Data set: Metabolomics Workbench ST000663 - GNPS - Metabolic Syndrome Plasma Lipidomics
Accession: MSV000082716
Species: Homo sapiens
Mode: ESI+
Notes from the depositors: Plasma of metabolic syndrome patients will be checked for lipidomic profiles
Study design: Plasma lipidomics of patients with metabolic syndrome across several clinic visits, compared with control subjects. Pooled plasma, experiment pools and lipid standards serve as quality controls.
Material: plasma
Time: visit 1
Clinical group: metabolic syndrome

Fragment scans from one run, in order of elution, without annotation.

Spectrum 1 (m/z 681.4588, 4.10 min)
<peaks>
mz[219.1739] = 100
mz[498.4250] = 6
mz[577.3634] = 5
mz[608.3775] = 8
mz[619.3914] = 4
mz[619.4059] = 13
mz[621.4072] = 5
mz[621.4388] = 11
mz[664.4404] = 14
mz[681.4625] = 80
</peaks>

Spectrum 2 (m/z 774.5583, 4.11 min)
<peaks>
mz[184.0726] = 24
mz[383.3257] = 3
mz[391.2876] = 3
mz[462.3919] = 3
mz[670.3572] = 4
mz[714.4131] = 5
mz[714.4603] = 2
mz[756.5546] = 100
mz[757.5727] = 2
mz[774.5548] = 57
</peaks>

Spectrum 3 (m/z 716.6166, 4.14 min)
<peaks>
mz[149.0223] = 27
mz[167.0417] = 11
mz[219.1748] = 10
mz[279.1598] = 17
mz[326.3441] = 69
mz[391.2805] = 100
mz[481.2857] = 42
mz[699.3693] = 10
mz[699.5197] = 11
mz[716.6244] = 9
</peaks>

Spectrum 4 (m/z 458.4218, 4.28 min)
<peaks>
mz[88.1136] = 91
mz[173.0406] = 14
mz[285.1678] = 9
mz[286.1701] = 7
mz[398.2960] = 100
mz[416.3005] = 18
mz[440.3440] = 21
mz[441.3072] = 19
mz[441.3293] = 18
mz[458.4154] = 60
</peaks>

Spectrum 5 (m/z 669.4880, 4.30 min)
<peaks>
mz[119.0844] = 1
mz[237.1612] = 2
mz[279.0930] = 9
mz[413.2674] = 2
mz[486.4254] = 24
mz[609.2932] = 1
mz[610.4167] = 36
mz[625.2072] = 2
mz[652.3647] = 4
mz[669.4902] = 100
</peaks>

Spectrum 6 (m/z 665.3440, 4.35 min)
<peaks>
mz[119.0851] = 23
mz[133.0648] = 17
mz[235.1499] = 7
mz[237.1635] = 29
mz[279.1263] = 10
mz[411.1797] = 13
mz[429.1841] = 10
mz[441.2100] = 4
mz[545.2470] = 8
mz[665.3438] = 100
</peaks>

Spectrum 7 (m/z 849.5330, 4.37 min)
<peaks>
mz[217.1545] = 11
mz[219.1752] = 9
mz[459.2421] = 4
mz[608.2617] = 9
mz[702.3558] = 4
mz[720.3964] = 21
mz[776.4368] = 14
mz[814.4694] = 6
mz[832.5346] = 4
mz[849.5417] = 100
</peaks>

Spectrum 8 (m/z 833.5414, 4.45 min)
<peaks>
mz[219.1736] = 18
mz[524.2814] = 7
mz[686.3754] = 11
mz[704.3797] = 12
mz[711.4723] = 8
mz[760.4540] = 11
mz[771.4344] = 8
mz[773.4562] = 13
mz[775.4777] = 7
mz[833.5436] = 100
</peaks>

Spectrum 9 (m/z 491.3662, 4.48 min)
<peaks>
mz[100.1145] = 11
mz[167.0678] = 7
mz[167.0763] = 13
mz[371.2314] = 8
mz[431.3501] = 67
mz[449.3650] = 7
mz[473.3756] = 14
mz[474.1373] = 12
mz[474.3157] = 6
mz[491.3720] = 100
</peaks>

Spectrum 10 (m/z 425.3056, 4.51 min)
<peaks>
mz[172.9805] = 22
mz[190.9881] = 8
mz[215.0217] = 11
mz[216.9687] = 23
mz[244.9133] = 12
mz[257.1180] = 8
mz[277.0216] = 11
mz[320.9728] = 7
mz[364.9842] = 12
mz[425.3037] = 100
</peaks>

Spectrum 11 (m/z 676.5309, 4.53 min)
<peaks>
mz[184.0737] = 38
mz[185.0742] = 13
mz[186.0799] = 18
mz[187.0780] = 6
mz[286.1307] = 1
mz[338.3412] = 3
mz[616.1553] = 3
mz[616.1851] = 2
mz[617.2470] = 2
mz[676.5350] = 100
</peaks>

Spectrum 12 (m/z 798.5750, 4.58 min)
<peaks>
mz[149.0239] = 22
mz[167.0337] = 6
mz[184.0737] = 15
mz[261.1493] = 4
mz[279.1599] = 9
mz[391.2860] = 100
mz[408.3131] = 3
mz[562.3299] = 3
mz[780.5541] = 46
mz[798.5665] = 68
</peaks>

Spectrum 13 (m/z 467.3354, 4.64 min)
<peaks>
mz[88.1168] = 48
mz[215.0213] = 93
mz[389.3029] = 100
mz[467.3345] = 55
</peaks>

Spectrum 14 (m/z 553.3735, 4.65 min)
<peaks>
mz[151.0456] = 8
mz[153.0555] = 1
mz[169.0512] = 6
mz[317.0018] = 2
mz[379.3125] = 4
mz[389.3405] = 2
mz[455.1665] = 2
mz[477.3553] = 100
mz[519.3726] = 10
mz[553.3674] = 46
</peaks>

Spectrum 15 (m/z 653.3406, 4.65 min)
<peaks>
mz[189.0355] = 4
mz[391.1067] = 17
mz[447.1737] = 12
mz[447.2073] = 2
mz[488.9152] = 16
mz[653.3379] = 100
</peaks>

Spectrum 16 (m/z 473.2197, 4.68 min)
<peaks>
mz[147.0209] = 10
mz[147.1169] = 3
mz[165.0312] = 4
mz[210.9931] = 3
mz[229.0040] = 4
mz[305.0324] = 4
mz[335.1787] = 3
mz[361.1000] = 10
mz[417.1586] = 100
mz[473.2201] = 35
</peaks>

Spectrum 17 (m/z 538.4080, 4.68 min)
<peaks>
mz[207.0335] = 18
mz[223.0651] = 86
mz[281.0531] = 100
mz[299.0590] = 34
mz[307.3031] = 24
mz[400.9821] = 20
mz[503.1050] = 26
mz[503.3719] = 74
mz[521.0956] = 21
mz[521.1205] = 55
</peaks>

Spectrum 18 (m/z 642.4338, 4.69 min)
<peaks>
mz[119.0870] = 33
mz[509.1808] = 16
mz[512.1802] = 9
mz[513.1952] = 10
mz[565.2440] = 13
mz[621.2914] = 9
mz[621.3160] = 7
mz[625.3199] = 53
mz[625.4081] = 100
mz[642.4416] = 33
</peaks>

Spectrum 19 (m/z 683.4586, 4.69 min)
<peaks>
mz[500.4476] = 17
mz[510.1856] = 20
mz[511.1966] = 10
mz[567.2458] = 8
mz[622.3068] = 8
mz[622.3235] = 10
mz[623.3242] = 100
mz[624.4355] = 35
mz[666.2665] = 8
mz[683.4544] = 45
</peaks>

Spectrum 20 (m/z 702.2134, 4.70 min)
<peaks>
mz[184.0738] = 15
mz[223.0609] = 38
mz[281.0480] = 16
mz[341.0251] = 19
mz[355.0708] = 100
mz[371.1039] = 65
mz[429.0819] = 90
mz[445.1164] = 48
mz[644.2979] = 28
mz[702.2106] = 86
</peaks>

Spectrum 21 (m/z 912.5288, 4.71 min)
<peaks>
mz[560.2817] = 22
mz[599.3232] = 7
mz[621.3013] = 20
mz[780.4129] = 8
mz[837.4992] = 24
mz[838.4998] = 24
mz[895.2500] = 4
mz[912.5207] = 100
</peaks>

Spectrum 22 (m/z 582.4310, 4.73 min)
<peaks>
mz[129.0543] = 11
mz[267.2666] = 17
mz[285.2756] = 5
mz[413.3300] = 58
mz[431.3363] = 100
mz[453.1183] = 4
mz[509.1794] = 22
mz[547.3341] = 5
mz[565.2520] = 65
mz[565.4110] = 58
</peaks>

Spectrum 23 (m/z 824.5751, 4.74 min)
<peaks>
mz[184.0724] = 19
mz[621.3133] = 20
mz[638.3312] = 13
mz[704.3148] = 25
mz[720.2767] = 10
mz[722.3160] = 44
mz[738.2995] = 9
mz[764.3675] = 18
mz[806.5701] = 100
mz[824.5836] = 69
</peaks>

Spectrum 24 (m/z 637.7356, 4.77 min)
<peaks>
mz[223.0534] = 5
mz[241.1971] = 2
mz[271.2032] = 4
mz[279.1157] = 4
mz[335.1788] = 7
mz[453.1245] = 9
mz[509.1833] = 34
mz[565.2470] = 26
mz[621.3102] = 100
mz[622.3184] = 2
</peaks>

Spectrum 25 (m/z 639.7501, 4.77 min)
<peaks>
mz[279.1161] = 10
mz[335.1786] = 11
mz[336.1825] = 13
mz[453.1245] = 11
mz[454.1277] = 16
mz[509.1860] = 25
mz[510.1892] = 41
mz[565.2489] = 13
mz[566.2513] = 47
mz[622.3128] = 100
</peaks>

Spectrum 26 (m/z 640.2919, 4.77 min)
<peaks>
mz[336.1814] = 4
mz[454.1269] = 6
mz[455.1308] = 5
mz[509.1863] = 4
mz[510.1902] = 18
mz[511.1933] = 24
mz[566.2516] = 9
mz[567.2545] = 22
mz[622.3132] = 22
mz[623.3167] = 100
</peaks>

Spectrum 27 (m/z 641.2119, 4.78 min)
<peaks>
mz[224.0569] = 4
mz[279.1155] = 4
mz[455.1285] = 8
mz[510.1873] = 12
mz[511.1907] = 27
mz[512.1944] = 9
mz[567.2589] = 18
mz[568.2530] = 9
mz[623.3166] = 100
mz[624.3174] = 68
</peaks>

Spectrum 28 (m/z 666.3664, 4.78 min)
<peaks>
mz[335.1758] = 4
mz[433.1497] = 2
mz[453.1162] = 3
mz[509.1817] = 11
mz[565.2496] = 7
mz[621.3115] = 85
mz[666.3660] = 100
</peaks>

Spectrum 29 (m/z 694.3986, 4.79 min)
<peaks>
mz[74.0983] = 14
mz[184.0699] = 2
mz[279.1187] = 2
mz[565.2497] = 3
mz[579.5296] = 9
mz[579.5585] = 3
mz[621.3117] = 19
mz[694.3973] = 100
</peaks>

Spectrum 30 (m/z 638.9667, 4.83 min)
<peaks>
mz[223.0527] = 13
mz[271.2064] = 9
mz[279.1155] = 13
mz[335.1779] = 14
mz[397.0604] = 5
mz[453.1228] = 22
mz[509.1847] = 66
mz[565.2471] = 45
mz[621.3078] = 100
mz[622.3161] = 12
</peaks>

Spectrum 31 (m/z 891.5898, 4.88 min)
<peaks>
mz[219.1745] = 88
mz[468.2088] = 15
mz[519.1969] = 29
mz[524.2761] = 49
mz[575.2615] = 43
mz[630.3178] = 12
mz[631.3258] = 75
mz[687.3868] = 36
mz[743.4459] = 32
mz[891.5791] = 100
</peaks>

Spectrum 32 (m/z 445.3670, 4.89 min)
<peaks>
mz[111.1148] = 7
mz[165.0938] = 14
mz[167.0690] = 18
mz[178.0529] = 17
mz[296.9819] = 7
mz[340.9890] = 15
mz[341.0225] = 15
mz[427.3584] = 42
mz[427.3756] = 9
mz[445.3646] = 100
</peaks>

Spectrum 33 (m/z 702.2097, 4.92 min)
<peaks>
mz[223.0665] = 16
mz[267.0009] = 11
mz[281.0546] = 22
mz[297.0857] = 19
mz[341.0191] = 40
mz[355.0707] = 89
mz[371.1018] = 63
mz[429.0904] = 55
mz[445.1209] = 45
mz[702.2159] = 100
</peaks>

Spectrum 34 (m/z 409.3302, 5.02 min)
<peaks>
mz[71.0876] = 6
mz[113.1337] = 4
mz[149.0231] = 100
mz[150.0265] = 52
mz[167.0345] = 15
mz[168.0369] = 6
mz[279.1667] = 6
mz[280.1636] = 9
mz[392.2856] = 41
mz[409.3325] = 11
</peaks>

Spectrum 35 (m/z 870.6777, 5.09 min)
<peaks>
mz[149.0243] = 15
mz[167.0353] = 4
mz[279.1624] = 7
mz[391.2855] = 100
mz[445.3703] = 9
mz[463.3846] = 6
mz[480.4033] = 8
mz[676.5441] = 5
mz[697.5311] = 4
mz[810.4653] = 9
</peaks>

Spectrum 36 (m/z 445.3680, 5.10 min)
<peaks>
mz[97.1024] = 4
mz[139.0759] = 12
mz[149.1331] = 5
mz[165.0908] = 4
mz[203.1081] = 4
mz[289.2906] = 10
mz[307.2991] = 11
mz[417.3716] = 15
mz[427.3559] = 12
mz[445.3651] = 100
</peaks>

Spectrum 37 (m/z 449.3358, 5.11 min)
<peaks>
mz[59.0633] = 92
mz[430.3954] = 5
mz[449.3366] = 100
</peaks>

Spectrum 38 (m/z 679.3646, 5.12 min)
<peaks>
mz[59.0642] = 10
mz[184.0749] = 64
mz[185.0770] = 11
mz[186.0788] = 9
mz[499.4917] = 10
mz[622.4724] = 21
mz[675.5528] = 30
mz[676.5118] = 9
mz[676.5514] = 22
mz[679.3642] = 100
</peaks>

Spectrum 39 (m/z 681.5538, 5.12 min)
<peaks>
mz[433.1542] = 6
mz[468.4789] = 6
mz[474.4650] = 4
mz[498.4840] = 28
mz[561.3419] = 3
mz[583.2470] = 5
mz[621.3193] = 4
mz[622.4750] = 34
mz[639.3119] = 15
mz[681.5504] = 100
</peaks>

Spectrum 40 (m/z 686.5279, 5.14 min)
<peaks>
mz[184.0746] = 49
mz[492.4807] = 15
mz[514.4628] = 36
mz[538.2888] = 18
mz[539.2797] = 12
mz[638.4392] = 96
mz[645.2963] = 17
mz[675.5159] = 15
mz[675.5411] = 100
mz[686.5305] = 93
</peaks>

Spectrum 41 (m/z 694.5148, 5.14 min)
<peaks>
mz[236.2421] = 2
mz[448.7868] = 2
mz[474.4697] = 11
mz[492.4789] = 10
mz[579.5177] = 7
mz[579.5384] = 16
mz[624.3917] = 2
mz[664.9738] = 15
mz[692.2856] = 5
mz[694.5161] = 100
</peaks>

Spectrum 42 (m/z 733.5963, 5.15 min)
<peaks>
mz[184.0747] = 37
mz[414.2928] = 1
mz[492.4640] = 1
mz[657.5337] = 2
mz[675.5400] = 100
mz[698.5554] = 1
mz[715.4420] = 1
mz[715.5786] = 2
</peaks>

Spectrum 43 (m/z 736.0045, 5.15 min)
<peaks>
mz[184.0748] = 41
mz[185.0683] = 6
mz[185.0823] = 4
mz[444.2089] = 14
mz[475.4705] = 2
mz[514.4459] = 22
mz[676.5336] = 3
mz[677.5512] = 100
mz[706.0094] = 9
mz[733.2313] = 6
</peaks>

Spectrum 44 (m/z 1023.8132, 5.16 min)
<peaks>
mz[184.0731] = 15
mz[519.4963] = 9
mz[638.4406] = 12
mz[675.5203] = 12
mz[675.5444] = 22
mz[675.5635] = 18
mz[697.5252] = 100
mz[1005.6301] = 10
mz[1005.6687] = 20
mz[1023.8151] = 31
</peaks>

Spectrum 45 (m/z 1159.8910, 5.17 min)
<peaks>
mz[514.4747] = 3
mz[638.4472] = 4
mz[697.5259] = 100
mz[698.5226] = 5
mz[1129.7720] = 2
mz[1159.9067] = 1
</peaks>

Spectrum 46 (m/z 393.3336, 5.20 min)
<peaks>
mz[71.0872] = 4
mz[149.0245] = 96
mz[150.0271] = 76
mz[151.0287] = 53
mz[167.0334] = 13
mz[168.0370] = 12
mz[169.0386] = 12
mz[280.1642] = 7
mz[281.1660] = 10
mz[393.3363] = 100
</peaks>

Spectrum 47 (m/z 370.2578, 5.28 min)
<peaks>
mz[118.9234] = 9
mz[162.9465] = 28
mz[180.9582] = 7
mz[222.0188] = 4
mz[240.0338] = 5
mz[262.2556] = 16
mz[294.2157] = 5
mz[355.2500] = 4
mz[361.2537] = 28
mz[370.2566] = 100
</peaks>

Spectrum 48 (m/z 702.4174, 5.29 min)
<peaks>
mz[86.0981] = 2
mz[125.0001] = 4
mz[184.0738] = 100
mz[185.0766] = 10
mz[683.5444] = 1
mz[684.5531] = 2
</peaks>

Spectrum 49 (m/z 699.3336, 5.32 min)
<peaks>
mz[184.0696] = 33
mz[184.0777] = 100
</peaks>

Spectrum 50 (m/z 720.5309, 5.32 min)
<peaks>
mz[184.0732] = 2
mz[280.2633] = 2
mz[346.0154] = 1
mz[461.7898] = 2
mz[500.4828] = 10
mz[518.4935] = 9
mz[680.4322] = 4
mz[690.9964] = 7
mz[718.2062] = 1
mz[720.5296] = 100
</peaks>

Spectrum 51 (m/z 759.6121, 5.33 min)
<peaks>
mz[184.0735] = 32
mz[185.0756] = 1
mz[699.3172] = 1
mz[701.5568] = 100
</peaks>

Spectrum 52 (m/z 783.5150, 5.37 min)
<peaks>
mz[184.0742] = 15
mz[217.1583] = 10
mz[219.1743] = 16
mz[220.1792] = 8
mz[346.1793] = 12
mz[540.4766] = 9
mz[564.3441] = 12
mz[565.3434] = 26
mz[664.4651] = 18
mz[723.5408] = 100
</peaks>

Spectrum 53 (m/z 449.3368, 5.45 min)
<peaks>
mz[59.0644] = 81
mz[150.0273] = 5
mz[151.0767] = 5
mz[165.0899] = 5
mz[167.0696] = 12
mz[208.1033] = 4
mz[386.3526] = 2
mz[419.2462] = 8
mz[432.3545] = 100
</peaks>

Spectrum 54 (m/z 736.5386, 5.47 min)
<peaks>
mz[184.0746] = 33
mz[528.4605] = 12
mz[528.4775] = 6
mz[595.4858] = 2
mz[652.4633] = 16
mz[715.5195] = 7
mz[736.5425] = 100
</peaks>

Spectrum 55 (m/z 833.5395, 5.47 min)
<peaks>
mz[179.1056] = 18
mz[184.0749] = 11
mz[219.1744] = 31
mz[524.2808] = 10
mz[592.2786] = 11
mz[648.3207] = 24
mz[688.4861] = 12
mz[704.3966] = 15
mz[775.5634] = 21
mz[833.5461] = 100
</peaks>

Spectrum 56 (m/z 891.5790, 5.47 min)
<peaks>
mz[219.1749] = 33
mz[564.3358] = 18
mz[614.5325] = 20
mz[727.5121] = 5
mz[743.4506] = 23
mz[745.5117] = 7
mz[772.5302] = 7
mz[799.5070] = 28
mz[804.5521] = 21
mz[891.5754] = 100
</peaks>

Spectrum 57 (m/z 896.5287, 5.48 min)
<peaks>
mz[429.3720] = 17
mz[430.3706] = 32
mz[431.3539] = 54
mz[432.3539] = 100
mz[433.3460] = 25
mz[601.3380] = 34
mz[633.3423] = 17
mz[711.5479] = 19
mz[778.5406] = 14
mz[896.5290] = 81
</peaks>

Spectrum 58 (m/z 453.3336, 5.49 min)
<peaks>
mz[187.0380] = 34
mz[453.3353] = 100
</peaks>

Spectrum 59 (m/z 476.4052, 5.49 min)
<peaks>
mz[133.0899] = 6
mz[167.0717] = 10
mz[177.1117] = 2
mz[179.0194] = 2
mz[207.1018] = 5
mz[369.8237] = 5
mz[413.3340] = 8
mz[431.3529] = 100
mz[459.2845] = 41
mz[476.4047] = 16
</peaks>

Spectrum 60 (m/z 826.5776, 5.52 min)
<peaks>
mz[184.0736] = 33
mz[431.3626] = 9
mz[469.2281] = 5
mz[643.4651] = 35
mz[707.4561] = 13
mz[766.4681] = 7
mz[766.5032] = 15
mz[767.4540] = 57
mz[808.5311] = 5
mz[808.5851] = 100
</peaks>

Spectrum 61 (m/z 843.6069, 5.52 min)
<peaks>
mz[184.0750] = 13
mz[187.0388] = 10
mz[397.2916] = 14
mz[453.3344] = 100
mz[453.3923] = 9
mz[502.3408] = 11
mz[756.5438] = 22
mz[756.5658] = 8
mz[825.6036] = 8
mz[843.6024] = 77
</peaks>

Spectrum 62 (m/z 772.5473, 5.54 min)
<peaks>
mz[184.0726] = 12
mz[502.3229] = 2
mz[528.4625] = 1
mz[529.4818] = 1
mz[653.4623] = 1
mz[653.4744] = 2
mz[711.5269] = 1
mz[712.5396] = 13
mz[713.4764] = 2
mz[772.5476] = 100
</peaks>

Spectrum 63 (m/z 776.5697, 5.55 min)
<peaks>
mz[281.0514] = 31
mz[341.0174] = 30
mz[355.0705] = 97
mz[371.1004] = 100
mz[429.0877] = 50
mz[445.1186] = 62
mz[503.1069] = 32
mz[593.4523] = 46
mz[717.4472] = 43
mz[741.1896] = 37
</peaks>

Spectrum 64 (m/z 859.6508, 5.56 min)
<peaks>
mz[184.0729] = 6
mz[411.9333] = 1
mz[413.2666] = 100
mz[414.4747] = 2
mz[469.3257] = 3
mz[469.3624] = 16
mz[837.5623] = 1
mz[859.6595] = 61
</peaks>

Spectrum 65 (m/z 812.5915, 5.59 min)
<peaks>
mz[184.0736] = 19
mz[450.3114] = 1
mz[502.3350] = 7
mz[627.5275] = 3
mz[693.4305] = 1
mz[752.4957] = 3
mz[752.5279] = 1
mz[754.5383] = 100
mz[794.6063] = 2
mz[812.5990] = 34
</peaks>

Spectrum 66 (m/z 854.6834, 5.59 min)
<peaks>
mz[149.0236] = 15
mz[167.0336] = 5
mz[261.1489] = 4
mz[279.1605] = 7
mz[391.2845] = 100
mz[429.3740] = 28
mz[447.3465] = 4
mz[447.3775] = 3
mz[810.4944] = 6
mz[854.6740] = 7
</peaks>

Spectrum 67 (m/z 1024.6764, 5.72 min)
<peaks>
mz[219.1745] = 14
mz[264.2679] = 10
mz[502.4967] = 8
mz[520.5048] = 56
mz[538.5214] = 14
mz[780.5352] = 6
mz[844.6105] = 13
mz[937.6224] = 9
mz[1006.6672] = 58
mz[1024.6687] = 100
</peaks>

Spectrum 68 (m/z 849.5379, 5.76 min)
<peaks>
mz[211.1305] = 20
mz[219.1748] = 55
mz[435.2898] = 18
mz[596.3242] = 100
mz[674.3688] = 34
mz[758.4525] = 26
mz[759.4576] = 43
mz[776.4778] = 22
mz[814.4990] = 77
mz[832.5131] = 54
</peaks>

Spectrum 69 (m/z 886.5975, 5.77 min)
<peaks>
mz[184.0710] = 26
mz[577.5032] = 47
mz[580.5529] = 19
mz[768.5519] = 43
mz[804.5749] = 11
mz[824.5263] = 100
mz[854.5021] = 11
mz[869.6224] = 57
mz[886.5852] = 25
mz[886.6044] = 31
</peaks>

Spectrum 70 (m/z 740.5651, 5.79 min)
<peaks>
mz[135.1131] = 10
mz[173.1580] = 15
mz[184.0743] = 90
mz[185.0757] = 24
mz[551.4977] = 100
mz[599.5082] = 76
mz[681.4572] = 8
mz[722.5806] = 15
mz[740.5719] = 82
</peaks>

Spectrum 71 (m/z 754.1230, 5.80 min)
<peaks>
mz[184.0720] = 100
mz[703.5702] = 22
mz[704.5714] = 45
mz[704.6097] = 14
mz[725.5309] = 14
mz[725.5656] = 19
mz[726.5560] = 53
mz[727.5613] = 18
mz[743.4684] = 13
mz[744.4588] = 17
</peaks>

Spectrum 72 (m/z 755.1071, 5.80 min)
<peaks>
mz[104.1069] = 3
mz[124.9989] = 12
mz[184.0730] = 100
mz[185.0826] = 16
mz[542.4711] = 8
mz[703.5603] = 40
mz[726.5734] = 9
</peaks>

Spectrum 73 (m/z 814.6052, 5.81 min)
<peaks>
mz[184.0727] = 13
mz[756.5502] = 100
mz[780.5449] = 2
mz[781.5628] = 1
mz[814.5989] = 19
</peaks>

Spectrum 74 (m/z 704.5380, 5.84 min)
<peaks>
mz[86.0982] = 2
mz[125.0005] = 5
mz[184.0739] = 100
mz[185.0768] = 25
mz[686.5668] = 5
mz[702.3164] = 2
</peaks>

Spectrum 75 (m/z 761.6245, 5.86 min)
<peaks>
mz[184.0734] = 29
mz[524.3107] = 1
mz[685.5637] = 2
mz[703.5728] = 100
mz[761.6195] = 10
</peaks>

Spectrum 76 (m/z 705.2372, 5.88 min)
<peaks>
mz[86.0985] = 2
mz[125.0005] = 4
mz[184.0741] = 100
mz[185.0769] = 18
mz[686.5660] = 3
mz[702.3213] = 1
</peaks>

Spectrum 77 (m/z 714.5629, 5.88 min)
<peaks>
mz[184.0737] = 48
mz[199.0739] = 11
mz[219.1737] = 19
mz[255.1379] = 14
mz[520.5042] = 8
mz[542.4895] = 28
mz[573.4868] = 85
mz[602.3171] = 19
mz[666.4812] = 41
mz[703.5756] = 100
</peaks>

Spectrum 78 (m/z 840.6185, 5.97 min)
<peaks>
mz[184.0734] = 14
mz[782.5672] = 100
mz[840.6174] = 17
</peaks>

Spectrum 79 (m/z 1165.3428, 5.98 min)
<peaks>
mz[184.0715] = 37
mz[627.5289] = 34
mz[729.5908] = 68
mz[730.5934] = 25
mz[744.5512] = 46
mz[756.5605] = 65
mz[757.5425] = 50
mz[782.5669] = 100
mz[783.5786] = 27
mz[806.5420] = 25
</peaks>

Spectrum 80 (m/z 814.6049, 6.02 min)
<peaks>
mz[184.0733] = 21
mz[341.3034] = 2
mz[342.3059] = 2
mz[627.5396] = 7
mz[628.5340] = 14
mz[629.5391] = 53
mz[673.5140] = 9
mz[754.5399] = 6
mz[756.5493] = 100
mz[796.5297] = 2
</peaks>

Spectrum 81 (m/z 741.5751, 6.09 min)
<peaks>
mz[125.0047] = 3
mz[184.0739] = 66
mz[185.0762] = 5
mz[599.5026] = 9
mz[600.5070] = 100
mz[724.5217] = 3
mz[728.5807] = 3
mz[732.5450] = 33
mz[732.5853] = 6
mz[733.5542] = 36
</peaks>

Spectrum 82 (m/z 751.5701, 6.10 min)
<peaks>
mz[184.0748] = 1
mz[476.3002] = 6
mz[478.3279] = 4
mz[568.5021] = 14
mz[623.3960] = 1
mz[692.4716] = 4
mz[692.5059] = 23
mz[751.5673] = 100
</peaks>

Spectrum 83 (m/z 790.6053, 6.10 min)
<peaks>
mz[184.0736] = 23
mz[369.3539] = 14
mz[404.3889] = 7
mz[604.5323] = 2
mz[605.5338] = 1
mz[649.5087] = 8
mz[730.1778] = 1
mz[732.5472] = 100
mz[756.5588] = 1
</peaks>

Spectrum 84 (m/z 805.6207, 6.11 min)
<peaks>
mz[125.0039] = 1
mz[184.0732] = 24
mz[622.4899] = 4
mz[622.5157] = 1
mz[746.4792] = 3
mz[770.5044] = 2
mz[782.5747] = 3
mz[787.6036] = 2
mz[802.9725] = 1
mz[805.6135] = 100
</peaks>

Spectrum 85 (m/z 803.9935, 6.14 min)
<peaks>
mz[125.0000] = 2
mz[184.0737] = 69
mz[185.0770] = 6
mz[413.2641] = 5
mz[603.5302] = 2
mz[782.5657] = 100
mz[783.5682] = 90
mz[784.5693] = 4
mz[786.5601] = 1
</peaks>

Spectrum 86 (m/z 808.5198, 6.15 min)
<peaks>
mz[125.0006] = 3
mz[184.0740] = 100
mz[185.0768] = 20
mz[186.0778] = 7
mz[805.9788] = 4
</peaks>

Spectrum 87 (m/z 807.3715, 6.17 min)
<peaks>
mz[86.0985] = 2
mz[125.0009] = 4
mz[184.0742] = 100
mz[185.0778] = 6
mz[782.5668] = 3
mz[803.9681] = 2
mz[804.9830] = 1
</peaks>

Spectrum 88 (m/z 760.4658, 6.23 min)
<peaks>
mz[86.0980] = 2
mz[125.0000] = 4
mz[184.0735] = 100
mz[185.0761] = 25
mz[186.0775] = 7
mz[758.1340] = 2
mz[758.5612] = 1
</peaks>

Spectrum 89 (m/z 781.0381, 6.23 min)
<peaks>
mz[184.0732] = 67
mz[185.0746] = 13
mz[575.5007] = 6
mz[597.4839] = 18
mz[721.4772] = 22
mz[758.5670] = 45
mz[759.5695] = 97
mz[760.5746] = 100
mz[761.5726] = 55
mz[762.5757] = 5
</peaks>

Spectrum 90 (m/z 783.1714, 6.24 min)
<peaks>
mz[86.0979] = 3
mz[125.0001] = 6
mz[184.0730] = 100
mz[185.0755] = 3
mz[496.3379] = 2
mz[780.0465] = 5
</peaks>

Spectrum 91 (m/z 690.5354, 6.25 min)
<peaks>
mz[184.0724] = 41
mz[549.4638] = 7
mz[549.4890] = 76
mz[690.5273] = 100
</peaks>

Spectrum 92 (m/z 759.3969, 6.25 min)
<peaks>
mz[86.0977] = 3
mz[125.0000] = 7
mz[184.0727] = 100
mz[185.0757] = 15
mz[496.3379] = 1
mz[756.1270] = 1
mz[757.1286] = 4
</peaks>

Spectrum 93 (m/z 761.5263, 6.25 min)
<peaks>
mz[125.0002] = 4
mz[184.0734] = 100
mz[185.0760] = 39
mz[186.0780] = 25
mz[187.0807] = 3
</peaks>

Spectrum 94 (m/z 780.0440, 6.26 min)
<peaks>
mz[124.9995] = 2
mz[184.0730] = 65
mz[185.0763] = 4
mz[758.5654] = 98
mz[759.5673] = 100
mz[760.5728] = 14
</peaks>

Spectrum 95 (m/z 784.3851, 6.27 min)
<peaks>
mz[86.0979] = 2
mz[124.9998] = 4
mz[184.0734] = 100
mz[185.0764] = 19
mz[186.0778] = 4
mz[758.5645] = 3
mz[759.5776] = 1
mz[781.0618] = 1
mz[782.0613] = 1
</peaks>

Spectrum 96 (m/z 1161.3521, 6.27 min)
<peaks>
mz[184.0723] = 11
mz[758.5634] = 68
mz[759.5714] = 2
mz[780.0457] = 2
mz[780.5536] = 6
mz[781.5538] = 3
mz[782.5660] = 100
mz[783.5768] = 5
mz[805.5429] = 4
mz[1161.3364] = 11
</peaks>

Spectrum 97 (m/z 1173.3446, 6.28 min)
<peaks>
mz[184.0756] = 10
mz[758.5613] = 71
mz[758.6002] = 12
mz[780.5511] = 32
mz[782.5718] = 100
mz[783.5782] = 10
mz[804.5430] = 11
mz[830.5477] = 7
mz[830.5713] = 8
mz[1173.3434] = 35
</peaks>

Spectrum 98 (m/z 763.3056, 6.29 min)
<peaks>
mz[124.9993] = 6
mz[184.0722] = 100
mz[185.0766] = 45
mz[186.0767] = 48
mz[187.0827] = 14
mz[579.5336] = 4
mz[758.5589] = 6
mz[760.1321] = 4
mz[760.5768] = 4
mz[761.5783] = 3
</peaks>

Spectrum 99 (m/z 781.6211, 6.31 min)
<peaks>
mz[184.0734] = 71
mz[185.0760] = 5
mz[576.5037] = 4
mz[598.4881] = 15
mz[722.4784] = 18
mz[758.5643] = 22
mz[759.5708] = 35
mz[760.5712] = 28
mz[761.5703] = 10
mz[781.6149] = 100
</peaks>

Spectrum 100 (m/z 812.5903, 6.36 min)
<peaks>
mz[184.0731] = 10
mz[185.0759] = 4
mz[186.0764] = 3
mz[187.0796] = 1
mz[341.3032] = 1
mz[627.5347] = 13
mz[785.5894] = 1
mz[795.4212] = 1
mz[795.5773] = 1
mz[812.5960] = 100
</peaks>

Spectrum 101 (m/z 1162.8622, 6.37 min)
<peaks>
mz[184.0726] = 13
mz[758.5651] = 100
mz[759.5695] = 41
mz[782.5695] = 19
mz[783.5687] = 11
mz[784.5842] = 45
mz[785.5875] = 18
mz[808.5811] = 35
mz[809.5882] = 17
mz[1162.8479] = 9
</peaks>

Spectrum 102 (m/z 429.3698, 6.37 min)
<peaks>
mz[165.0927] = 58
mz[399.2589] = 35
mz[401.3414] = 26
mz[429.3634] = 100
</peaks>

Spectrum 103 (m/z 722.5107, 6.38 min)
<peaks>
mz[184.0794] = 2
mz[186.0743] = 2
mz[279.2751] = 5
mz[359.2582] = 32
mz[361.2800] = 2
mz[362.2367] = 5
mz[364.2632] = 27
mz[581.4846] = 7
mz[581.5057] = 7
mz[722.5034] = 100
</peaks>

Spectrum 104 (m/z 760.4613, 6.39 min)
<peaks>
mz[86.0986] = 2
mz[124.9999] = 3
mz[184.0735] = 100
mz[185.0769] = 22
mz[186.0775] = 9
mz[631.3068] = 2
mz[757.1424] = 2
mz[758.1167] = 2
</peaks>

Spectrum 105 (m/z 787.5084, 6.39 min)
<peaks>
mz[125.0010] = 3
mz[184.0742] = 100
mz[185.0772] = 34
mz[186.0788] = 21
mz[187.0813] = 3
mz[747.5735] = 5
mz[772.5881] = 5
mz[784.5689] = 3
mz[784.5971] = 3
mz[785.1171] = 4
</peaks>

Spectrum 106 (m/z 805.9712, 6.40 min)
<peaks>
mz[125.0001] = 1
mz[184.0734] = 55
mz[185.0769] = 4
mz[747.5675] = 1
mz[758.5576] = 2
mz[759.5657] = 2
mz[784.5829] = 98
mz[785.5853] = 100
mz[786.5894] = 5
</peaks>

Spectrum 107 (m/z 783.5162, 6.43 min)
<peaks>
mz[125.0005] = 3
mz[184.0734] = 100
mz[185.0763] = 16
mz[780.5363] = 3
</peaks>

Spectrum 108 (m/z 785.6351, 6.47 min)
<peaks>
mz[86.0978] = 3
mz[125.0000] = 6
mz[184.0732] = 100
mz[185.0760] = 38
mz[496.3375] = 2
mz[497.3422] = 2
mz[602.5200] = 1
mz[783.0632] = 14
</peaks>

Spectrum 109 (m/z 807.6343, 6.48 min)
<peaks>
mz[184.0729] = 58
mz[185.0763] = 3
mz[623.4998] = 3
mz[624.5010] = 15
mz[748.4945] = 22
mz[784.5829] = 9
mz[785.5864] = 11
mz[786.5932] = 7
mz[787.5890] = 4
mz[807.6289] = 100
</peaks>

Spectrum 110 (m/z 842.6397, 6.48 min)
<peaks>
mz[184.0724] = 14
mz[782.0726] = 1
mz[784.5834] = 100
mz[842.6309] = 17
</peaks>

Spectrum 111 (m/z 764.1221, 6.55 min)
<peaks>
mz[184.0717] = 86
mz[185.0772] = 10
mz[579.5258] = 100
mz[579.5432] = 32
mz[705.4803] = 13
mz[742.5643] = 33
mz[743.5626] = 20
mz[743.5914] = 13
mz[744.5565] = 97
mz[753.6255] = 20
</peaks>

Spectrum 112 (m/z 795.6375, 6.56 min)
<peaks>
mz[184.0728] = 100
mz[185.0757] = 19
mz[186.0775] = 11
mz[579.5352] = 97
mz[612.4982] = 15
mz[736.4957] = 25
mz[772.5753] = 8
mz[778.5634] = 7
mz[784.5850] = 24
mz[793.0463] = 7
</peaks>

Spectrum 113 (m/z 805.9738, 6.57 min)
<peaks>
mz[184.0728] = 100
mz[185.0773] = 9
mz[622.4933] = 4
mz[718.5655] = 6
mz[747.4907] = 4
mz[782.5828] = 6
mz[784.5834] = 94
mz[785.5880] = 73
mz[796.5818] = 16
mz[797.5871] = 18
</peaks>

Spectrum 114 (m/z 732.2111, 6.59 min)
<peaks>
mz[86.0979] = 2
mz[125.0001] = 3
mz[184.0734] = 100
mz[713.5898] = 3
mz[729.2546] = 1
</peaks>

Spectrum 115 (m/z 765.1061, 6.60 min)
<peaks>
mz[184.0734] = 17
mz[185.0768] = 3
mz[579.5304] = 100
mz[581.4903] = 3
mz[705.4761] = 34
mz[734.5759] = 5
mz[743.5724] = 11
mz[744.5842] = 9
mz[756.5378] = 3
mz[761.5930] = 3
</peaks>

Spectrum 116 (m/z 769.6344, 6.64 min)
<peaks>
mz[86.0982] = 1
mz[125.0002] = 3
mz[184.0735] = 100
mz[185.0764] = 21
mz[628.5316] = 1
mz[760.5817] = 41
mz[761.5845] = 27
mz[767.1114] = 5
</peaks>

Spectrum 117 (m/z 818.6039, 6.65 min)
<peaks>
mz[184.0735] = 23
mz[760.5785] = 25
mz[815.9566] = 1
mz[818.6010] = 100
</peaks>

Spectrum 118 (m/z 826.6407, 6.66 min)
<peaks>
mz[184.0728] = 29
mz[185.0746] = 2
mz[627.5385] = 2
mz[766.5881] = 16
mz[768.5878] = 100
mz[826.6408] = 78
</peaks>
